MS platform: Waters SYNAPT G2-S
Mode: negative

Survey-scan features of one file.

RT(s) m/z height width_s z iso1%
372 273.168 1.2e3 4 - -
372 407.003 6.5e2 9 - -
373 201.112 2.9e3 4 - -
373 342.134 1.5e3 5 - -
373 675.794 1.3e3 6 - -
373 489.094 1.2e3 8 - -
373 690.299 9.6e2 10 - -
374 387.161 2.9e3 4 1 25
374 253.048 2.1e3 9 - -
374 388.201 7.6e2 7 - -
374 343.209 3.8e2 16 - -
375 489.061 2.0e3 6 - -
375 513.064 2.0e3 28 - -
375 495.217 1.6e3 8 - -
375 553.093 1.4e3 14 1 26
375 419.223 1.3e3 6 - -
375 347.168 1.2e3 5 - -
375 425.176 9.7e2 10 - -
375 162.022 9.2e2 6 - -
375 218.995 8.1e2 27 - -
375 393.151 4.0e2 11 - -
375 268.153 3.3e2 8 - -
376 475.118 2.1e3 3 - -
376 392.131 1.3e3 7 1 24
376 255.158 1.0e3 7 - -
376 217.016 8.7e2 15 - -
376 373.182 5.3e2 7 - -
376 489.264 4.5e2 4 - -
376 509.034 4.1e2 19 - -
377 285.132 2.6e3 7 - -
377 371.129 2.2e3 4 - -
377 577.244 1.6e3 4 - -
377 399.161 1.1e3 4 - -
377 413.177 8.6e2 13 - -
377 557.128 7.8e2 11 - -
377 157.014 7.1e2 5 - -
377 1189.545 6.3e2 8 - -
377 617.273 5.5e2 7 - -
377 594.269 5.5e2 5 - -
377 552.239 4.7e2 4 - -
